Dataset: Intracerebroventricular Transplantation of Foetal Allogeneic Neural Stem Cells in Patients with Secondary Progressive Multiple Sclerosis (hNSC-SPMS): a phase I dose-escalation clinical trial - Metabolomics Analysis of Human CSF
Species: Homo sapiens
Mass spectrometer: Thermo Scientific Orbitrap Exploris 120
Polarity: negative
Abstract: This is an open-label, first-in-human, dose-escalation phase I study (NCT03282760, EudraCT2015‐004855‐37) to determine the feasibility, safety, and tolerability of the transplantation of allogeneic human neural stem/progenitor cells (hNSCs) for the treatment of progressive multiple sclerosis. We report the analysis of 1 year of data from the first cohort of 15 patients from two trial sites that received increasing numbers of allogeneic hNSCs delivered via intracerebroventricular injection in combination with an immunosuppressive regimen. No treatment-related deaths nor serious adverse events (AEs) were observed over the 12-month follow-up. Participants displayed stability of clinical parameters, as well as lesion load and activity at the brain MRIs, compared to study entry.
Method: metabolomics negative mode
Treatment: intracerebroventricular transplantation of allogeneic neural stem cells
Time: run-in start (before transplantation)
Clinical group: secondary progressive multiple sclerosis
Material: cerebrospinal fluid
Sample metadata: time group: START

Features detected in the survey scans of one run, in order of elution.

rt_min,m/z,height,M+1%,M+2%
3.07,389.0765,8.3e4,-,-
3.07,597.0812,1.3e6,-,-
3.07,725.1052,6.6e5,-,-
3.07,724.1082,4.9e5,-,-
3.07,599.0782,3.7e5,44,-
3.07,431.0326,1.7e5,33,-
3.07,728.1038,7.5e4,-,-
3.07,877.1057,6.7e4,-,-
3.08,579.0702,3.0e5,46,31
3.08,672.1191,1.4e5,-,-
3.08,759.1706,1.3e5,76,-
3.08,822.1661,1.2e5,83,40
3.08,101.0245,1.1e5,-,-
3.08,845.6104,1.1e5,-,-
3.08,894.1019,1.0e5,-,-
3.08,118.9183,7.9e4,-,-
3.08,190.8847,6.6e4,-,-
3.08,703.1179,6.6e4,-,-
3.08,795.1471,3.8e5,74,90
3.08,425.0710,9.8e4,-,-
3.08,870.1660,8.8e4,-,-
3.08,242.0561,8.6e4,-,-
3.08,316.0748,8.2e4,-,-
3.08,168.9894,7.4e4,-,-
3.09,526.1090,6.4e4,-,-
3.09,523.0624,1.4e5,41,-
3.09,93.0206,1.3e5,-,-
3.09,163.0400,7.6e4,-,-
3.09,241.2173,6.9e4,-,-
3.09,445.1391,5.9e5,28,12
3.09,522.1372,3.4e5,-,-
3.09,160.9374,1.0e5,-,-
3.09,366.2215,9.4e4,-,-
3.09,351.2027,9.4e4,-,-
3.09,118.9696,8.8e4,-,-
3.09,702.5971,6.8e4,-,-
3.10,745.1175,1.3e5,74,57
3.10,285.0832,8.5e4,-,-
3.10,535.4129,7.2e4,-,-
3.10,857.0932,1.2e6,69,90
3.10,821.1166,6.8e5,71,50
3.10,155.0018,5.6e5,-,-
3.10,242.1761,3.6e5,-,-
3.10,157.1234,1.9e5,-,-
3.10,129.0557,1.0e5,-,-
3.10,783.0919,9.1e4,-,-
3.10,128.0353,8.2e4,-,-
3.10,222.1248,7.6e4,-,-
3.11,884.1120,2.7e5,76,62
3.11,388.2986,1.3e5,-,-
3.11,412.3432,1.1e5,-,-
3.11,377.2903,1.0e5,-,-
3.11,121.0296,9.3e4,-,-
3.11,421.0949,9.1e4,-,-
3.11,142.0203,8.7e4,-,-
3.11,357.0139,7.8e4,-,-
3.11,375.0247,6.3e4,-,-
3.11,224.0280,8.7e5,-,-
3.11,385.1180,6.0e5,15,11
3.11,371.0659,3.8e5,23,18
3.11,598.1306,3.7e5,41,30
3.11,447.0641,2.1e5,27,-
3.11,844.6073,1.8e5,-,-
3.11,241.0390,1.6e5,-,-
3.11,505.0515,1.4e5,45,-
3.11,701.5943,1.4e5,-,-
3.11,723.1259,1.2e5,-,-
3.11,301.0233,1.2e5,-,-
3.11,481.0614,1.1e5,-,-
3.11,463.0958,1.0e5,-,-
3.11,389.0764,1.0e5,-,-
3.11,939.0529,9.3e4,65,-
3.11,240.0810,9.0e4,-,-
3.11,115.0401,8.2e4,-,-
3.11,534.3543,7.7e4,-,-
3.11,226.0248,7.0e4,-,-
3.11,172.9579,7.0e4,-,-
3.11,474.3880,6.8e4,-,-
3.11,611.3292,6.7e4,-,-
3.11,365.0882,6.4e4,-,-
3.12,299.0265,9.3e5,-,-
3.12,491.3590,2.7e5,36,-
3.12,467.3146,2.6e5,-,-
3.12,300.0255,1.9e5,-,-
3.12,505.1060,1.7e5,-,-
3.12,469.3116,7.8e4,-,-
3.12,329.2882,7.6e4,-,-
3.12,225.0077,7.1e4,-,-
3.12,315.0818,7.0e4,-,-
3.12,524.1347,6.8e4,-,-
3.12,875.1421,6.3e4,-,-
3.12,551.1299,4.5e5,38,32
3.12,389.0402,1.9e5,-,-
3.12,519.1035,1.4e5,46,-
3.12,171.1027,7.2e4,-,-
3.13,614.1254,5.3e5,53,27
3.13,521.1006,1.9e5,35,-
3.13,599.5257,1.5e5,-,-
3.13,93.0206,1.2e5,-,-
3.13,799.0691,9.4e4,-,-
3.13,769.0412,6.9e4,-,-
3.13,171.1391,6.9e4,-,-
3.13,126.9050,5.6e5,-,-
3.13,871.1435,1.3e5,74,104
3.13,801.0671,1.0e5,46,-
3.13,867.1864,7.4e4,-,-
3.14,595.1018,9.1e5,50,28
3.14,631.0784,7.8e5,47,66
3.14,313.1917,2.9e5,-,-
3.14,658.0976,2.1e5,51,38
3.14,161.9136,2.1e5,-,-
3.14,130.9573,6.8e4,-,-
3.14,276.0538,6.3e4,-,-
3.14,499.0895,1.0e6,30,-
3.14,729.6255,6.9e5,48,13
3.14,337.2362,6.8e5,22,-
3.14,275.0544,6.0e5,11,38
3.14,561.4376,2.0e5,30,-
3.14,419.1515,1.9e5,-,-
3.14,441.2628,1.6e5,-,-
3.14,717.3565,1.5e5,52,-
3.14,613.5597,1.3e5,38,-
3.14,721.1278,1.3e5,54,-
3.14,485.2711,8.9e4,-,-
3.14,790.5948,7.5e4,-,-
3.14,789.5921,7.3e4,-,-
3.14,112.9993,6.3e4,-,-
3.14,511.4732,9.2e5,29,-
3.14,417.3406,6.5e5,24,-
3.14,65.0145,5.5e5,-,-
3.14,495.3180,4.9e5,19,-
3.14,533.4552,4.4e5,41,-
3.14,135.8948,2.6e5,-,-
3.14,536.3809,2.1e5,-,-
3.14,301.2385,1.9e5,-,-
3.14,323.2205,1.5e5,-,-
3.14,169.8336,1.5e5,-,-
3.14,180.0336,1.4e5,-,-
3.14,291.2096,1.2e5,-,-
3.14,315.1887,1.1e5,-,-
3.14,266.1513,9.9e4,-,-
3.14,663.5062,8.6e4,-,-
3.14,807.6027,8.6e4,63,-
3.14,342.1777,8.2e4,-,-
3.14,340.2104,7.6e4,-,-
3.14,965.1951,7.3e4,-,-
3.14,815.1380,6.5e4,-,-
3.14,171.8319,6.4e4,-,-
3.15,576.1069,1.3e5,-,-
3.15,525.1115,1.1e5,-,-
3.15,395.1507,1.0e5,-,-
3.15,792.3765,1.0e5,-,-
3.15,927.3398,3.9e5,72,54
3.15,93.0207,1.8e5,-,-
3.15,598.1533,1.1e5,-,-
3.15,882.0836,8.6e4,69,-
3.15,917.0597,7.0e4,75,-
3.16,731.1209,1.3e6,55,41
3.16,789.0355,7.2e5,58,50
3.16,311.2957,3.0e5,17,-
3.16,792.0331,2.0e5,35,-
3.16,248.5816,1.1e5,-,-
3.16,533.1839,7.7e4,-,-
3.16,717.1050,3.2e5,70,47
3.16,524.1117,2.7e5,-,-
3.16,464.1129,1.1e5,-,-
3.16,126.9359,9.2e4,-,-
3.16,349.0551,7.6e4,-,-
3.16,520.3934,7.6e4,-,-
3.16,367.2698,7.2e4,-,-
3.17,242.1761,4.5e5,-,-
3.17,449.2945,1.2e5,-,-
3.17,221.1214,8.1e5,-,-
3.17,157.1234,2.2e5,-,-
3.17,214.8593,7.2e4,-,-
3.18,126.9050,5.9e5,-,-
3.18,955.1212,7.4e4,91,-
3.18,595.1561,1.2e6,40,23
3.18,445.0848,9.1e5,30,-
3.18,305.1974,4.5e5,-,-
3.18,575.1051,3.1e5,-,-
3.18,368.2656,2.8e5,-,-
3.18,581.1403,2.3e5,47,-
3.18,501.0861,1.9e5,25,-
3.18,956.1512,1.5e5,-,-
3.18,600.1277,1.0e5,-,-
3.18,112.9551,8.6e4,-,-
3.18,158.8710,7.5e4,-,-
3.18,954.1235,7.5e4,-,-
3.18,372.2939,7.0e4,-,-
3.18,392.3174,6.7e4,-,-
3.18,526.1089,6.4e4,-,-
3.18,929.1327,6.6e5,72,96
3.18,893.1560,6.6e5,86,87
3.18,341.1740,5.0e5,-,-
3.18,377.2365,2.6e5,-,-
3.18,957.1518,1.5e5,79,41
3.18,393.2961,1.1e5,-,-
3.18,163.0400,6.4e4,-,-
3.19,611.5441,4.6e5,47,-
3.19,745.1183,3.0e5,62,46
3.19,363.2517,1.8e5,-,-
3.19,596.1021,1.3e5,-,-
3.19,655.0685,1.1e5,59,-
3.19,755.6408,1.0e5,49,-
3.19,535.4127,7.6e4,-,-
3.19,808.1140,7.3e4,-,-
3.19,809.1147,6.4e4,-,-
3.19,781.0946,1.9e5,69,102
3.20,140.9861,7.2e4,-,-
3.20,153.8686,6.9e4,-,-
3.20,521.3336,7.2e4,-,-
3.21,631.0784,9.8e5,47,64
3.21,655.1229,6.2e5,53,36
3.21,365.2185,5.7e5,-,-
3.21,343.1710,1.9e5,-,-
3.21,658.0973,1.3e5,35,-
3.21,641.1071,9.4e4,-,-
3.21,306.2011,6.8e4,-,-
3.21,857.0930,4.2e5,76,91
3.21,803.1058,2.7e5,-,-
3.21,118.0159,1.1e5,-,-
3.21,873.1427,1.1e5,61,-
3.21,872.1448,9.4e4,-,-
3.21,884.1119,8.7e4,-,-
3.21,886.1109,7.4e4,-,-
3.22,256.8463,1.3e5,-,-
3.22,425.1854,1.2e5,-,-
3.22,117.9327,7.8e4,-,-
3.22,143.9914,7.3e4,-,-
3.22,136.8917,6.4e5,-,-
3.22,871.1444,1.0e5,-,-
3.22,583.2560,9.6e4,-,-
3.22,366.2221,9.1e4,-,-
3.23,510.3650,6.2e5,-,-
3.23,685.1152,2.7e5,-,-
3.23,701.5941,2.3e5,-,-
3.23,172.9580,1.2e5,-,-
3.23,614.3584,7.9e4,-,-
3.23,443.2599,7.4e4,-,-
3.23,80.0016,7.3e4,-,-
3.23,587.3393,5.9e5,36,41
3.23,613.5412,5.6e5,37,-
3.23,283.2642,4.2e5,-,-
3.23,639.5571,3.8e5,46,-
3.23,677.5496,3.8e5,-,-
3.23,443.2421,2.5e5,-,-
3.23,429.2134,1.8e5,-,-
3.23,653.4592,1.5e5,53,46
3.23,569.3289,1.5e5,-,-
3.23,725.1258,1.2e5,-,-
3.23,617.4821,1.1e5,52,-
3.23,611.3836,1.0e5,-,-
3.23,535.0985,8.6e4,-,-
3.23,701.1641,8.5e4,-,-
3.23,817.1574,7.8e4,-,-
3.23,534.3543,7.3e4,-,-
3.24,377.0038,8.1e5,17,14
3.24,400.3069,7.6e5,24,-
3.24,657.1384,3.5e5,46,47
3.24,653.1016,2.6e5,28,-
3.24,641.5729,1.5e5,60,-
3.24,715.6095,1.3e5,-,-
3.24,726.1264,1.1e5,-,-
3.24,820.5629,1.1e5,-,-
3.24,261.9846,8.3e4,-,-
3.24,509.0643,4.3e5,35,-
3.24,567.0883,2.7e5,40,-
3.24,539.0932,2.3e5,43,-
3.24,590.3390,1.2e5,-,-
3.24,198.9316,6.9e4,-,-
3.25,304.9643,1.5e5,-,-
3.25,597.0814,1.1e5,-,-
3.25,445.2390,1.0e5,-,-
3.25,705.0970,8.7e4,-,-
3.25,269.2486,7.3e4,-,-
3.25,731.0666,1.1e6,60,32
3.25,729.0689,9.0e5,75,-
3.25,789.0353,6.0e5,75,59
3.25,731.1204,2.6e5,42,44
3.25,678.5526,1.8e5,-,-
3.25,679.5468,1.3e5,60,-
3.25,599.0600,1.3e5,-,-
3.25,669.2987,1.2e5,-,-
3.25,146.0346,9.9e4,-,-
3.25,755.5263,8.8e4,-,-
3.25,248.5817,8.0e4,-,-
3.25,136.8931,6.4e4,-,-
3.26,669.1205,3.1e5,70,-
3.26,717.1050,1.9e5,-,-
3.26,718.1059,1.5e5,-,-
3.26,603.0859,1.2e5,-,-
3.26,66.0098,1.0e5,-,-
3.26,112.0153,7.6e4,-,-
3.27,155.0018,3.5e5,-,-
3.27,464.1132,7.8e4,-,-
3.27,118.9269,1.3e6,-,-
3.27,216.8538,5.9e5,-,-
3.27,221.1215,4.4e5,-,-
3.27,681.2209,1.0e5,-,-
3.27,873.1425,7.4e4,-,-
3.27,857.0932,7.4e5,72,92
3.27,884.1120,1.1e5,-,-
3.27,160.9115,7.8e4,-,-
3.27,705.2662,6.7e4,-,-
3.28,821.1165,2.1e5,-,-
3.28,822.1171,1.8e5,-,-
3.28,823.1154,1.8e5,51,-
3.28,201.9061,8.0e4,-,-
3.28,600.1275,6.9e4,-,-
3.28,750.1649,3.7e5,46,-
3.28,656.1416,1.4e5,-,-
3.28,744.1950,9.5e4,-,-
3.28,261.9846,7.5e4,-,-
3.29,92.0216,7.7e5,-,-
3.29,136.8631,2.8e5,-,-
3.29,883.0802,1.1e5,-,-
3.29,132.8679,1.2e6,-,-
3.29,226.0616,1.3e5,-,-
3.29,137.8919,1.0e5,-,-
3.30,159.9393,6.0e5,-,-
3.30,365.1641,2.1e5,-,-
3.30,92.9280,1.9e5,-,-
3.30,94.9250,1.6e5,-,-
3.30,387.0972,1.1e6,26,15
3.30,275.0544,9.5e5,-,-
3.30,803.1060,8.7e5,78,59
3.30,447.0642,7.9e5,-,-
3.30,669.1753,6.0e5,47,44
3.30,93.0013,5.8e5,-,-
3.30,299.0988,5.8e5,-,-
3.30,641.1073,4.3e5,43,-
3.30,277.0514,4.1e5,-,-
3.30,639.1282,3.8e5,52,46
3.30,151.0064,3.6e5,-,-
3.30,99.9258,3.0e5,-,-
3.30,593.3731,2.8e5,-,-
3.30,119.9470,2.8e5,-,-
3.30,652.1594,2.7e5,65,-
3.30,317.0547,2.2e5,-,-
3.30,167.8366,2.1e5,-,-
3.30,359.0840,2.1e5,-,-
3.30,247.0438,2.1e5,-,-
3.30,617.4820,1.4e5,-,-
3.30,318.0713,1.3e5,-,-
3.30,276.0539,1.0e5,-,-
3.31,635.0733,2.7e5,-,-
3.31,467.2866,2.7e5,-,-
3.31,316.0571,2.4e5,-,-
3.31,702.5978,1.7e5,-,-
3.31,875.1446,1.3e5,-,-
3.31,309.1743,9.4e4,-,-
3.31,669.1205,6.2e5,55,40
3.31,150.0091,6.1e5,-,-
3.31,956.1511,5.6e5,88,75
3.31,579.0702,3.4e5,49,36
3.31,419.1514,3.1e5,-,-
3.31,217.8539,2.0e5,-,-
3.31,160.9375,1.5e5,-,-
3.31,735.1444,1.3e5,-,-
3.32,126.9647,7.5e5,-,-
3.32,685.1157,3.2e5,-,-
3.32,802.1088,2.9e5,-,-
3.32,656.1411,1.6e5,-,-
3.32,448.0639,1.6e5,-,-
3.32,581.1403,7.9e5,53,25
3.32,795.1474,5.5e5,70,80
3.32,801.1076,3.4e5,-,-
3.32,726.1420,2.8e5,-,-
3.32,723.0897,2.1e5,-,-
3.32,174.8872,1.6e5,-,-
3.32,524.1115,1.4e5,-,-
3.32,136.8631,3.3e5,-,-
3.32,523.0619,2.8e5,36,-
3.32,519.1035,2.7e5,-,-
3.32,463.0954,2.4e5,-,-
3.32,667.1409,1.7e5,-,-
3.33,449.0780,9.2e5,-,-
3.33,301.0057,5.5e5,-,-
3.33,491.0903,2.8e5,-,-
3.33,686.1156,2.2e5,-,-
3.33,433.0664,2.0e5,-,-
3.33,527.0879,1.4e5,-,-
3.33,82.9541,9.3e4,-,-
3.33,302.0052,1.1e5,-,-
3.34,633.0751,8.8e5,51,-
3.34,632.0789,7.7e5,-,-
3.34,367.2619,3.9e5,-,-
3.34,248.0800,3.3e5,-,-
3.34,221.1215,2.9e5,-,-
3.34,658.0973,2.7e5,-,-
3.34,116.9725,2.2e5,-,-
3.34,500.0899,1.9e5,-,-
3.34,293.1794,9.3e4,-,-
3.34,256.8463,9.1e4,-,-
3.34,595.1023,8.7e5,45,35
3.34,375.2935,8.0e5,21,-
3.34,824.1451,5.0e5,66,58
3.34,269.2487,4.8e5,-,-
3.34,92.9280,2.5e5,-,-
